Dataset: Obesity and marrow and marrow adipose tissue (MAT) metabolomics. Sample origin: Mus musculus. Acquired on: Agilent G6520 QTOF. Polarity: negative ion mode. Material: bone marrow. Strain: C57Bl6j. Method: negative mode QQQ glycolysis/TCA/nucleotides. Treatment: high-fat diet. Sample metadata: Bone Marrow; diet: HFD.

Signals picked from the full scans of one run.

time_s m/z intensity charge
1107 633.130 3.4e4 1
1107 306.076 2.0e4 1
1107 671.087 1.0e4 1
1108 649.104 3.9e4 1
1108 588.078 1.2e4 1
1117 322.046 1.3e5 1
1117 380.005 8.4e3 1
1117 645.100 7.6e3 1
1118 395.979 9.0e3 1
1122 172.958 6.9e3 -
1128 856.882 1.0e4 2
1128 864.870 1.1e4 2
1129 845.891 6.5e4 2
1129 232.925 1.0e4 -
1129 563.591 7.0e3 3
1131 362.052 2.0e4 1
1143 991.501 2.1e4 1
1143 991.700 1.9e4 1
1143 826.082 1.6e4 1
1143 991.901 1.6e4 -
1143 991.301 1.5e4 1
1143 825.917 1.1e4 3
1143 826.416 1.1e4 -
1143 992.100 9.6e3 -
1151 352.862 7.1e3 -
1158 232.903 2.4e4 -
1158 450.839 8.0e3 -
1161 174.947 2.0e4 -
1163 194.947 2.3e4 -
1163 330.880 1.5e4 -
1163 234.912 9.3e3 -
1164 216.929 2.8e4 -
1166 334.880 1.4e4 -
1167 314.901 1.6e4 -
1170 236.904 1.6e4 -
1170 198.918 1.3e4 -
1171 254.914 1.3e4 -
1171 96.970 8.1e3 -
1172 176.936 3.5e4 -
1172 414.847 1.3e4 1
1178 497.985 1.2e4 1
1179 362.052 3.2e5 1
1179 725.111 3.3e4 1
1179 379.051 2.5e4 2
1179 482.011 1.5e4 -
1179 558.067 9.7e3 -
1179 440.030 6.5e3 -
1179 261.073 6.4e3 1
1181 445.018 6.7e4 1
1181 467.000 1.1e4 1
1181 732.082 1.1e4 -
1181 748.060 9.7e3 1
1182 710.101 8.3e4 1
1182 504.983 8.5e3 -
1182 482.975 8.2e3 1
1183 1058.149 1.2e4 1
1184 289.069 2.3e4 1
1184 271.058 1.6e4 1
1185 347.042 8.0e5 1
1185 695.090 3.0e5 1
1185 1043.138 3.5e4 1
1185 637.117 1.2e4 1
1185 1081.098 9.6e3 1
1186 717.071 2.6e4 1
1186 733.047 2.3e4 1
1186 425.018 2.1e4 1
1186 1065.120 1.0e4 1
1186 407.005 1.0e4 1
1188 384.997 2.1e4 1
1188 369.023 2.0e4 1
1189 405.000 8.2e3 1
1201 579.029 1.5e4 1
1204 286.913 8.5e3 -
1226 294.994 8.2e3 1
1227 191.020 2.1e5 1
1227 111.009 2.3e4 1
1227 197.040 1.2e4 -
1236 129.019 2.0e4 1
1236 173.008 1.3e4 1
1249 652.089 2.4e4 1
1249 629.064 7.4e3 1
1249 325.537 6.9e3 2
1251 628.071 2.1e4 -
1254 651.098 5.6e4 -
1254 325.042 9.8e3 -
1254 673.080 8.0e3 -
1254 689.053 6.5e3 -
1257 363.036 7.9e3 1
1286 667.094 6.4e3 -
1291 426.024 5.2e4 1
1319 462.069 1.4e4 1
1348 347.043 7.1e3 -
1351 478.059 7.3e3 2
1614 172.958 1.3e4 -
1628 248.973 4.1e4 -
